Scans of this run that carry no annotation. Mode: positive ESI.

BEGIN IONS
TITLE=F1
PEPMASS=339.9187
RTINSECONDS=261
338.2423 33
338.2020 32
338.1361 44
337.1938 100
337.1028 33
324.0065 32
301.1145 44
247.0730 40
219.0975 35
210.1554 42
205.1166 57
185.0122 39
167.1002 43
163.0752 50
END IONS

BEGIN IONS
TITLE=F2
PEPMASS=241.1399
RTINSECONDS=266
241.1417 100
239.1616 16
239.1306 11
223.2056 17
216.9435 19
216.0152 15
206.9450 17
197.1125 24
192.1784 15
182.9444 18
171.0545 20
159.0039 20
154.9940 14
149.0970 12
END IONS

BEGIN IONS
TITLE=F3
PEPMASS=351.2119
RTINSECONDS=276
351.2135 100
333.2100 12
331.2039 14
313.2003 13
311.1818 12
303.1834 15
294.2334 15
253.9559 21
237.1506 12
235.1420 12
228.0907 11
221.1143 14
202.0979 16
123.0370 16
END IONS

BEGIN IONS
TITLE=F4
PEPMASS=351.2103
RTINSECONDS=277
349.1933 100
349.1362 69
330.1543 42
312.1550 48
309.2118 56
282.9011 51
261.2130 42
247.0855 51
240.9948 48
233.2596 58
222.1098 48
133.1030 41
123.1164 50
109.0683 43
END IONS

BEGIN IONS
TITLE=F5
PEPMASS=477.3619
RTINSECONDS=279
457.2630 25
444.1649 31
355.1282 20
353.0496 26
325.1611 20
280.2594 21
274.0700 21
251.1865 24
250.1766 100
236.9552 33
235.1205 34
235.0534 20
135.0434 24
81.9005 25
END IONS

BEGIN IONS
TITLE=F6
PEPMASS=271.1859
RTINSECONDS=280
271.1866 100
269.1956 42
269.1368 21
242.7653 25
239.0583 33
234.1662 13
229.2164 31
213.1376 40
209.1180 31
199.1379 7
168.0792 33
149.1310 32
END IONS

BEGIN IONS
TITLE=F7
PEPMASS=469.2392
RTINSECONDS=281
469.2372 100
467.2777 39
467.2288 45
424.7474 35
419.0650 24
371.0860 23
336.2503 26
271.0765 21
263.0948 33
220.9337 22
177.0541 23
142.0117 31
112.0187 28
107.0861 29
END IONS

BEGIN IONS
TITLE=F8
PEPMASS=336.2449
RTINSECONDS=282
336.2456 57
334.2097 53
328.6841 39
309.8595 73
305.1653 90
295.1967 55
293.9397 78
225.0350 88
222.0475 94
202.9986 92
195.0446 53
178.0884 92
123.0458 55
121.0997 100
END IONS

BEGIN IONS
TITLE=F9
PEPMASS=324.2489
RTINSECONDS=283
308.1698 46
300.0760 49
285.2796 100
283.2628 55
281.2032 75
265.1003 64
261.0651 67
229.8677 48
224.8829 48
219.0858 58
215.7550 66
153.8687 72
125.0987 57
109.0995 60
END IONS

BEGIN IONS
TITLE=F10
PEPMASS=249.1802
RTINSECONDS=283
247.1826 28
247.1232 70
247.0919 91
234.1451 77
211.0480 100
188.0758 72
115.9539 64
END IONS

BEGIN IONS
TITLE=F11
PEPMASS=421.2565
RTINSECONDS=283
419.2587 70
419.2254 100
418.2711 64
418.2264 95
401.1947 34
379.1424 68
336.2432 84
320.9794 52
311.1222 70
294.1788 57
275.1585 84
275.0033 91
251.1283 98
239.1385 98
END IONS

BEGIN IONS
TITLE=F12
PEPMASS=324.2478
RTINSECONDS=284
322.2285 95
308.1837 57
287.2090 82
285.2896 68
279.1876 55
268.1290 73
246.0574 71
244.1691 63
229.1560 86
223.1581 73
218.9503 100
206.1641 91
127.0428 86
121.0997 52
END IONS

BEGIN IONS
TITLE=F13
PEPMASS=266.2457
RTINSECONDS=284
266.2488 100
264.1840 35
249.1389 50
248.2413 37
234.2272 46
230.7919 29
229.9612 34
228.2380 39
227.1539 43
226.1711 39
226.1142 40
182.2290 34
167.0102 37
121.0297 40
END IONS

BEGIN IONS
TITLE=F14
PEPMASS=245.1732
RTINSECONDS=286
228.1591 100
227.1644 77
209.1641 41
206.9450 31
202.0300 42
181.1531 43
173.1328 28
163.1458 53
161.0256 34
157.1248 44
149.1238 25
135.0526 31
131.0900 49
129.0887 50
END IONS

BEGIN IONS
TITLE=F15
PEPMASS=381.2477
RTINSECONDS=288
381.2523 100
379.2588 25
361.1585 38
356.2808 46
348.2497 26
344.9853 25
339.1216 27
332.2626 37
318.8223 29
293.1659 30
196.0133 31
195.0976 24
193.0542 43
153.0946 27
END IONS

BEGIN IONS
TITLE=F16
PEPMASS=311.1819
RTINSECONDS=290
311.1815 100
307.8276 12
293.2102 22
271.0833 16
259.2194 14
257.2141 16
248.2383 14
246.1543 13
235.8995 13
235.8659 14
226.0814 17
188.8573 13
117.0689 14
110.0996 15
END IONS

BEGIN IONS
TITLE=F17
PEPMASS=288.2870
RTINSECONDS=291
288.2910 100
286.2917 18
272.1985 5
271.1913 9
241.2354 4
229.0777 6
224.1224 6
222.9381 5
220.9397 6
198.0245 5
143.0692 6
142.0117 5
107.0902 4
106.0875 4
END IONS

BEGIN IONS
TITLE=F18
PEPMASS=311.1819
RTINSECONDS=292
311.1817 100
309.1208 36
267.1912 34
258.8637 37
245.0718 40
215.1794 38
211.0913 35
199.0621 43
186.0207 43
137.0607 36
135.0850 48
127.0495 40
119.0866 39
99.0419 35
END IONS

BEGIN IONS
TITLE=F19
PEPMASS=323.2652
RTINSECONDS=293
323.2650 100
321.1802 39
317.6573 24
285.1784 25
275.0624 18
263.2247 31
263.1592 21
262.2128 57
202.1656 23
199.9981 21
195.1974 18
135.0479 16
117.0687 27
108.0831 26
END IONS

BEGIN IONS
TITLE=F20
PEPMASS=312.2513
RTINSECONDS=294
312.2487 100
310.2711 30
310.1695 37
290.2625 42
282.1114 38
279.2039 27
278.9812 33
275.1945 27
265.2199 19
249.1890 28
243.1095 30
237.1817 20
145.0901 19
123.0766 24
END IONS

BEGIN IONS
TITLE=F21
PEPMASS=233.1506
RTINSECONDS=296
233.1498 76
213.0594 20
178.1098 100
177.1124 59
END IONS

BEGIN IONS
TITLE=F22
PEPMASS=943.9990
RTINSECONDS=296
944.0001 100
922.4822 26
921.0139 19
908.9673 23
890.9542 17
828.5456 18
821.6796 23
798.3822 18
795.6234 22
791.5474 23
746.4988 18
600.0038 18
550.2009 17
304.8596 18
END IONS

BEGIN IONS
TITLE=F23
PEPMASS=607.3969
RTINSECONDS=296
607.4014 100
605.3361 60
603.3088 49
469.2746 42
466.1712 72
435.2259 53
428.8841 39
417.2054 45
320.1919 55
308.1733 45
229.1410 44
211.0972 49
136.0119 57
135.0064 51
END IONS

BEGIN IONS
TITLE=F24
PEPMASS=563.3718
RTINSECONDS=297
563.3774 100
561.3494 6
560.6328 6
512.9106 6
500.9286 5
415.1880 5
391.1214 5
371.2436 5
365.2284 5
355.0160 6
280.8030 5
263.1823 5
262.1404 8
191.7870 6
END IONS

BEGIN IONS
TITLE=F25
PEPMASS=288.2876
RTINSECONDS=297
288.2900 100
286.2891 23
257.2047 11
249.1014 11
245.2247 12
245.1219 13
232.9286 16
225.0170 11
220.9340 12
220.1064 17
181.1561 10
149.1021 10
121.8391 14
110.0725 15
END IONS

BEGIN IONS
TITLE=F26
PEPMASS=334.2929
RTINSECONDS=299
334.2942 100
317.2728 14
316.2821 38
299.2767 13
294.2455 14
290.8972 12
251.2387 12
202.0951 17
200.2517 12
193.7959 13
123.1143 16
120.0660 24
102.0534 12
82.0014 13
END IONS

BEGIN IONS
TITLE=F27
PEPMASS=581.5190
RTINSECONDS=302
579.3508 10
578.2900 8
566.5240 11
562.3300 9
544.2367 8
517.2961 13
506.2787 9
417.8315 8
295.2442 24
294.2389 100
294.1752 10
292.2089 9
173.8300 10
131.9711 10
END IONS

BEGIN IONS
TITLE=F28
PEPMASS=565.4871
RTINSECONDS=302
563.4083 29
563.3480 31
545.6444 33
545.3051 26
403.2022 32
351.2084 34
350.9026 35
321.1968 28
296.2544 28
294.2445 100
250.9044 31
193.1618 27
162.0728 26
107.0985 35
END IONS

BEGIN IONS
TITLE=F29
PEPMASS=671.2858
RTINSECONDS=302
671.2878 100
668.3734 23
665.3770 12
662.4642 13
611.4852 16
605.6475 15
433.2060 16
328.1503 19
295.2344 14
242.8801 13
233.0833 21
209.0547 12
173.0542 18
106.8576 12
END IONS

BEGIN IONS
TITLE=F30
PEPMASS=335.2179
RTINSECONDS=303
335.2183 100
333.3119 38
333.2350 42
333.1959 37
318.9997 39
317.2248 49
317.1681 43
301.1514 36
291.2740 65
287.7082 17
279.0411 26
238.2159 19
214.2199 7
170.0252 44
END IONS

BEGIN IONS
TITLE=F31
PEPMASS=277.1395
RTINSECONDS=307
277.1414 100
275.2542 6
275.1486 6
274.2678 4
274.0898 6
244.1349 8
233.1563 4
221.1143 7
219.9675 5
211.2041 6
209.0577 5
203.1178 4
186.9366 4
103.9906 5
END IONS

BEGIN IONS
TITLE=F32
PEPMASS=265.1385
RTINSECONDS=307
265.1383 100
263.1534 51
250.1453 34
230.1846 62
226.8690 32
135.0041 58
END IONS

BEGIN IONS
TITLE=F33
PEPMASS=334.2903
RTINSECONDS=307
317.2849 67
316.2849 100
274.0174 72
264.9609 54
247.0262 53
245.2276 41
209.1469 48
188.0567 44
183.1275 43
167.0745 62
158.9613 46
155.1081 47
152.0669 47
147.9692 59
END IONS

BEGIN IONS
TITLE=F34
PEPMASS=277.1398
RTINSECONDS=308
277.1407 100
275.1600 17
275.1154 16
261.1454 13
221.1468 17
194.9028 12
193.9288 15
193.1259 16
186.9093 16
183.0278 14
175.9198 19
150.0170 19
149.0922 16
118.8586 15
END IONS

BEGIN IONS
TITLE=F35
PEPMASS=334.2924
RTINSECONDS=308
334.2943 100
332.3161 9
316.2846 35
303.0586 12
291.9231 9
289.8288 11
286.7200 11
282.8408 9
233.1896 9
200.7617 13
197.0789 8
143.0334 9
139.9322 16
107.0820 10
END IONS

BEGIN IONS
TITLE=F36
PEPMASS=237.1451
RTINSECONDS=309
237.1449 100
235.2029 50
235.1326 38
220.1387 31
219.2124 35
179.1843 29
END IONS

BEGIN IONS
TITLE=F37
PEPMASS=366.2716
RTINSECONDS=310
366.2715 100
364.2546 12
355.6606 17
349.2489 17
335.0978 13
323.2328 16
321.2750 13
321.2036 15
317.1785 12
298.1034 12
156.0762 16
139.0483 15
110.0741 15
110.0326 12
END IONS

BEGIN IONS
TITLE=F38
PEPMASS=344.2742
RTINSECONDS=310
344.2784 100
325.2505 24
318.9319 23
293.1892 20
287.1951 19
285.2153 18
282.0712 23
253.0968 18
240.2296 24
203.1203 19
166.9740 3
163.1590 16
END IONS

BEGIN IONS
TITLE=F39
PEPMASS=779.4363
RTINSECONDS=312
779.4335 100
777.4147 32
768.5392 35
713.1530 32
654.1702 52
641.1230 31
635.3341 34
419.2396 37
345.2174 34
295.1519 36
289.0869 34
275.1315 31
203.0692 37
171.1401 31
END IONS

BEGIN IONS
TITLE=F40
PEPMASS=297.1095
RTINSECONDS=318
297.1084 100
295.2377 24
295.1385 24
281.2637 29
280.2677 43
272.0966 28
260.7723 31
257.2454 28
250.2710 27
241.0225 25
239.1691 26
187.1733 27
155.2047 23
123.1164 25
END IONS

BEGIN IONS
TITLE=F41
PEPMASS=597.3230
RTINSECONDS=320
597.3218 99
595.3433 100
594.3271 32
569.4405 34
568.1494 37
559.4023 50
409.2387 41
408.1041 36
370.8863 50
336.8853 35
325.1248 32
315.1507 44
307.8620 32
215.1383 36
END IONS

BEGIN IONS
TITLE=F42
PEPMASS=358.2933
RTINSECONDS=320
358.2976 100
343.2678 23
335.0504 24
321.2178 36
301.1833 23
295.2820 24
294.2773 30
284.1944 27
253.1442 30
247.0758 27
175.9803 30
153.0672 30
135.0062 20
109.0972 31
END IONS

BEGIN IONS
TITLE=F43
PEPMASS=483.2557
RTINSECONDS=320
483.2516 100
481.2838 11
480.3149 14
466.3682 12
434.1712 16
325.1859 11
302.1823 12
267.1648 11
237.9086 12
218.9117 13
192.1506 11
107.0880 12
100.0824 14
97.0671 22
END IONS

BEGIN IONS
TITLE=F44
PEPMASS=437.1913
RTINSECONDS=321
437.1891 100
435.2736 25
435.2128 13
402.1833 15
401.9838 16
395.6760 22
376.1637 21
367.2654 20
365.9240 17
355.2141 16
350.2054 14
275.1218 12
209.9763 16
175.9830 19
END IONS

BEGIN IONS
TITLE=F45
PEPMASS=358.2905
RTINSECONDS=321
358.2897 100
335.1633 28
322.2603 32
316.9765 42
268.2655 39
250.1418 28
249.1492 49
243.1125 37
236.9426 39
227.2616 43
202.9785 27
147.8455 45
119.9307 27
108.0479 38
END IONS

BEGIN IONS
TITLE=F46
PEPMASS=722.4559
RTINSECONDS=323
712.4309 6
519.8746 5
439.1891 14
438.3565 6
438.1960 36
437.1913 100
427.2159 7
399.2154 6
350.9769 8
335.3035 11
307.1466 5
203.1062 6
189.1854 6
109.1056 6
END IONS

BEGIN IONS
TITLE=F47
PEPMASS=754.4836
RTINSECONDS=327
751.9512 20
750.9315 21
727.8561 25
667.6071 25
496.0092 19
438.1927 27
437.1942 100
428.2371 30
370.1934 20
349.2122 19
339.4147 20
337.1050 20
226.9500 22
199.1296 27
END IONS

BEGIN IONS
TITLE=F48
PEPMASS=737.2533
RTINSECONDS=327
735.2383 65
668.3839 78
662.3363 92
655.2103 75
628.3929 100
607.3387 60
596.3773 63
564.5222 93
507.8160 82
490.2592 73
437.1961 90
414.7697 62
203.1121 72
177.0541 62
END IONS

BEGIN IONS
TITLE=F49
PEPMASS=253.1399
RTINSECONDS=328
253.1384 100
251.1662 45
251.1315 27
223.1403 47
217.2222 5
212.9984 52
181.1533 29
141.1238 42
134.9486 20
110.0996 13
103.0430 45
END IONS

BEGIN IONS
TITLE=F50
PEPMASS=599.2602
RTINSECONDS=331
599.2615 100
596.3534 6
595.8578 5
499.2773 5
431.0687 6
407.6790 5
330.1547 7
312.1340 8
311.1245 13
196.0718 6
145.1119 5
143.9323 5
142.9383 16
102.0173 5
END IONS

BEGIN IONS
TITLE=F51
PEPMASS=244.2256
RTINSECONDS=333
242.2839 100
229.1742 37
227.2050 34
225.1905 28
221.0404 4
99.0796 51
81.1064 46
END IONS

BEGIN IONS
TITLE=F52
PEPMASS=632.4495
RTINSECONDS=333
630.3904 37
629.2720 38
594.2553 32
593.2430 47
587.7284 24
500.2337 25
481.2584 28
367.3002 68
366.2995 100
366.0960 24
359.2547 28
343.1430 31
329.1355 26
198.7871 24
END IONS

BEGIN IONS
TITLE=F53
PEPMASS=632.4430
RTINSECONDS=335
629.3362 40
612.2534 35
611.2667 79
602.9128 47
593.2512 100
366.2939 47
337.0904 36
325.1074 36
293.7931 37
251.1472 40
243.1687 40
231.1155 35
170.1058 34
142.9406 42
END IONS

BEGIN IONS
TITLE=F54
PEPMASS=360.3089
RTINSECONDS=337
360.3105 100
344.2534 8
343.2534 10
341.2504 9
340.2475 8
330.1073 10
323.2546 10
303.1071 9
300.3000 11
256.2278 10
255.2400 20
171.0961 9
132.1070 14
122.0279 8
END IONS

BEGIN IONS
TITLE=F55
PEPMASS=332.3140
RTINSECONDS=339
332.3176 100
330.3242 30
330.2957 60
315.3081 27
314.3016 90
310.9008 28
296.3057 29
292.1442 27
289.1718 27
279.2706 28
268.9997 36
205.1138 32
189.1718 30
149.0608 46
END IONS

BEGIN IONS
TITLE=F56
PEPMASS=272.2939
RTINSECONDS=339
272.2947 100
270.3164 39
270.2776 21
269.8589 25
254.2857 20
253.2141 17
234.1571 19
229.9490 6
215.0072 30
150.0609 29
111.1126 28
END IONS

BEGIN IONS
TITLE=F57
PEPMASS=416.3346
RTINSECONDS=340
416.3378 100
414.2552 12
397.2776 17
391.1015 12
389.1360 23
273.1647 13
223.9795 17
159.0693 16
144.1018 15
135.0804 13
120.0878 15
119.0845 24
115.0491 13
103.0349 14
END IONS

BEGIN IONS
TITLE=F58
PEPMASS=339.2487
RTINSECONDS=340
339.2534 42
337.2296 10
337.1040 100
336.3673 14
321.3146 13
319.2595 10
311.3153 10
303.2909 10
299.1680 13
279.2109 10
213.1378 11
204.9543 12
184.1416 10
107.0758 12
END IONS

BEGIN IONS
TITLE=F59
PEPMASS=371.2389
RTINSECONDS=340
371.2435 100
369.3093 48
364.1184 56
356.3558 48
354.3111 49
329.1390 52
312.1388 52
311.1242 57
301.1803 70
269.2676 58
268.2677 53
263.1272 47
255.2266 71
233.1320 52
END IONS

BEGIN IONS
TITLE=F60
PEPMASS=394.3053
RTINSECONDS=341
394.3014 100
392.3225 13
392.2515 13
348.2903 14
337.1159 12
315.3666 17
311.1200 32
311.0870 17
281.8710 14
227.1299 15
156.0761 24
122.0169 16
111.0770 20
110.0693 16
END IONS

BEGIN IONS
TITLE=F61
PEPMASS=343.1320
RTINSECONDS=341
343.1328 100
340.1704 17
326.2207 24
317.1806 26
312.1515 12
305.1064 17
284.7755 23
277.1130 21
270.1435 29
241.2823 8
240.2323 53
167.7956 11
120.0812 21
107.0470 23
END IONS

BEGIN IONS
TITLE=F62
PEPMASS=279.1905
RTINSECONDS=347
279.1903 100
277.1798 24
277.1365 30
263.2017 18
256.9558 23
241.1929 25
229.0779 20
221.1885 24
158.9640 21
149.1315 27
103.0511 25
95.0853 26
END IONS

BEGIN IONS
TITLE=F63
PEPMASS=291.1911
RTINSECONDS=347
291.1891 100
289.2095 34
273.2242 22
249.1203 24
244.2129 34
223.1048 30
181.1213 44
129.0677 31
END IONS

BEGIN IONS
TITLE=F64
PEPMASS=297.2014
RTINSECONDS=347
297.2013 100
295.1944 47
288.6817 69
282.2926 75
259.2003 49
245.2310 41
239.2353 72
226.9502 53
207.0941 52
204.1119 41
199.0455 52
125.0565 43
109.1079 48
95.0872 41
END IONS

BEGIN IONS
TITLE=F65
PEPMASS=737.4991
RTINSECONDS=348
737.5070 100
733.8397 25
733.1120 26
712.7137 27
702.4167 34
682.9784 27
516.1339 26
499.7399 33
458.3025 23
260.1014 27
258.9055 27
199.1550 34
135.0828 28
135.0065 32
END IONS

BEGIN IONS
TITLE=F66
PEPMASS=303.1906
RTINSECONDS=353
303.1932 100
301.2929 31
300.2969 39
298.8157 26
285.2965 6
241.2825 23
238.9479 34
235.1299 34
199.1016 9
193.1980 4
157.0975 26
END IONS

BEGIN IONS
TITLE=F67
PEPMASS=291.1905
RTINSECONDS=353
291.1949 100
289.1444 10
289.1101 9
281.7909 14
275.1926 12
274.1591 11
273.1483 11
271.1553 12
249.1798 16
246.0761 9
235.8628 9
197.0623 9
183.1814 12
127.8855 12
END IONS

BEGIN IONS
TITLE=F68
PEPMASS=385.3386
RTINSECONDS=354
383.2780 52
369.2315 74
360.9012 64
349.2680 50
343.1761 100
343.1467 55
327.2533 50
316.9344 50
295.2174 48
269.2382 58
209.1237 48
173.1224 59
159.0090 67
151.0892 53
END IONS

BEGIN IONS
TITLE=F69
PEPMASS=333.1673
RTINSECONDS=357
331.1890 17
314.1707 8
313.1863 8
294.2027 6
290.1599 11
289.1542 13
289.0299 8
267.1425 8
255.2198 7
254.2130 20
253.2150 100
253.0971 7
244.2220 11
166.1164 8
END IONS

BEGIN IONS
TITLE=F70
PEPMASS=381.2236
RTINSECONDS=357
381.2279 100
379.2459 13
378.4684 12
362.1577 10
334.0425 10
333.9189 10
325.2546 13
325.1397 13
289.2093 15
225.1188 9
220.1329 13
166.9691 15
145.1238 12
133.0617 14
END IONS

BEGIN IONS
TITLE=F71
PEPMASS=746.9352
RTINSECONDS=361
746.9292 100
744.4820 41
744.4121 37
743.9479 48
713.0422 46
657.3881 43
635.3365 53
582.3554 48
507.2597 39
461.1011 50
369.2364 38
305.1548 48
264.1579 39
207.1425 40
END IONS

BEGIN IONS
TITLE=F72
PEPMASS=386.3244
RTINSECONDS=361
386.3267 100
349.0557 35
328.2475 32
322.3212 37
317.1681 25
313.3304 25
297.1765 29
282.2786 24
269.2608 28
239.2307 24
221.1171 31
215.9742 28
165.1199 24
118.9780 32
END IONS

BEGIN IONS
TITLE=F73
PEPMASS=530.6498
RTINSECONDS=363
530.6500 72
529.0096 100
528.8894 64
527.3179 84
523.6479 83
523.3198 97
521.2869 75
512.3194 62
498.2986 72
489.1577 69
486.9724 81
447.9350 80
152.8088 78
109.1014 61
END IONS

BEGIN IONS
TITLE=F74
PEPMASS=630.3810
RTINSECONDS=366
630.3749 100
627.9086 38
605.6667 36
565.1318 44
549.7990 45
503.1709 38
481.3058 40
460.1570 42
357.1486 63
299.1490 40
299.1146 38
298.2822 46
253.1412 47
161.0962 40
END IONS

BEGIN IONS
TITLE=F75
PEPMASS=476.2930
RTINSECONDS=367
476.2981 100
417.1322 30
405.1617 44
399.1681 31
394.1617 39
388.2178 38
387.1754 29
369.1353 34
351.1276 33
306.2268 33
241.9939 29
241.0320 29
240.9887 32
185.1937 34
END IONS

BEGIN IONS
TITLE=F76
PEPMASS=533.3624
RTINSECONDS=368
533.3647 100
528.4052 5
511.4962 7
498.8593 6
498.3038 6
477.2545 6
467.1560 5
452.5008 4
412.7661 7
399.1818 11
367.1212 5
244.1226 5
241.1465 4
165.9857 6
END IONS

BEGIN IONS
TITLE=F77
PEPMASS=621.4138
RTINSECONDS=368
621.4189 100
619.3163 18
399.1791 27
377.2112 13
365.1456 16
309.2031 17
298.2517 13
297.2489 14
195.0921 14
191.1508 14
168.1311 11
157.0651 12
129.0902 17
97.0555 10
END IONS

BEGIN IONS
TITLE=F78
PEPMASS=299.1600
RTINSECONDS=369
299.1613 100
297.2375 13
296.9711 5
296.8168 4
274.0406 6
241.1929 6
209.1960 5
182.0546 5
178.9662 4
163.1034 4
145.1623 4
145.1023 5
130.8555 5
111.0792 4
END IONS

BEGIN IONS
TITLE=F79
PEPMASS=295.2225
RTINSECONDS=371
295.2244 100
293.1965 67
285.3436 57
277.2180 50
255.2199 54
249.1862 52
221.1174 91
210.7706 85
208.1064 80
189.0105 56
141.8957 61
140.1116 72
103.0491 72
97.9654 74
END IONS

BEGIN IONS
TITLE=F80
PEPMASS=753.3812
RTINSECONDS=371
750.3605 6
675.4366 7
674.4246 7
673.4219 13
633.7430 7
606.8486 6
457.1201 7
400.1828 15
399.2518 8
399.1790 100
373.1686 7
315.2008 6
183.0226 7
155.0190 7
END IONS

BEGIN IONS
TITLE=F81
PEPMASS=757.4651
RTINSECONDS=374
757.4698 100
754.6392 11
754.1418 12
734.7559 13
725.9243 14
511.3555 13
493.3355 12
444.2067 14
443.2047 68
440.8408 11
375.2422 13
361.3498 13
341.2616 12
271.0143 13
END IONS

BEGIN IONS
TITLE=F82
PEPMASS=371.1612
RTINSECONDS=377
371.1631 100
369.3497 12
369.2412 10
368.1597 8
327.1999 8
325.1870 8
319.1854 8
311.2140 8
309.1880 8
307.1824 11
282.2366 10
251.1856 9
133.0619 9
129.0882 8
END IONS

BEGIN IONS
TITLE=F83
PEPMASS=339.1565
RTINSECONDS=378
339.1587 100
337.2531 3
337.2002 5
303.1559 3
299.1598 4
286.8112 3
283.0553 3
270.1437 3
255.3121 2
252.1640 3
239.8193 3
163.0771 4
153.0059 3
142.9376 11
END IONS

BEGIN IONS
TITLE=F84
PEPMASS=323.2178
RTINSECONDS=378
323.2160 100
321.2378 34
321.1863 20
321.1293 21
314.8405 3
283.8863 14
281.1232 21
237.0044 15
232.9832 20
183.1653 10
151.1113 28
END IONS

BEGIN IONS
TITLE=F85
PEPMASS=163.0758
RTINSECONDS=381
163.0754 100
161.0913 17
122.0170 18
117.8692 24
106.0404 20
105.0310 47
END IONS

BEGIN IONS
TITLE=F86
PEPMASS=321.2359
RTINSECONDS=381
319.2357 100
319.1493 49
317.9415 32
307.3145 47
303.3464 61
303.2320 76
264.8929 71
263.8445 64
235.0565 68
234.0202 68
213.1872 97
211.0943 59
204.1772 20
153.0896 54
END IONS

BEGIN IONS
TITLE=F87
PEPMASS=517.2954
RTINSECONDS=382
517.2950 100
515.3675 57
515.3375 31
514.9674 31
500.3714 33
468.3350 38
453.1780 37
378.8981 38
339.1544 44
267.2204 30
247.1606 31
227.2228 29
151.1234 29
119.0866 28
END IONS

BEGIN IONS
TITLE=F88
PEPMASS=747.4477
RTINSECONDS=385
747.4433 100
745.9118 24
745.4265 57
723.7439 28
721.2242 23
659.3845 24
650.8723 23
586.4988 23
531.2496 21
525.1208 22
506.1896 30
435.2302 23
302.9099 23
245.1062 22
END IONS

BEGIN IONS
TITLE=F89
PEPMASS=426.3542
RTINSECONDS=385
423.3093 79
411.3439 77
401.6853 77
385.1644 81
339.1471 81
337.2002 68
330.3173 81
309.2757 89
279.7101 77
273.9318 87
227.1960 96
210.1210 74
155.0908 100
137.0701 100
END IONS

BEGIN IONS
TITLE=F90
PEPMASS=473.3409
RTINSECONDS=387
473.3441 100
471.3242 20
470.3919 9
417.2541 10
407.1805 10
407.1492 29
353.6820 11
339.1318 11
269.1566 10
217.1488 11
195.1197 11
184.0849 11
164.9206 12
127.0339 11
END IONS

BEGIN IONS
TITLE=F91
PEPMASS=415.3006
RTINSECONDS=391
415.3032 100
413.0905 4
406.1571 4
372.1807 4
355.2183 5
349.2494 4
319.1635 4
309.1559 5
307.7297 4
301.1397 6
267.1262 4
259.1072 6
188.1031 6
150.9644 5
END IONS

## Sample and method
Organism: Homo sapiens
MS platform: maXis
Preparation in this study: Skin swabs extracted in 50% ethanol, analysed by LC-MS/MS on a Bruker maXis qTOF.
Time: day 1
Material: facial skin swab
Data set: 3D molecular analysis of skin surface Time Course -man-Face. MS/MS Data
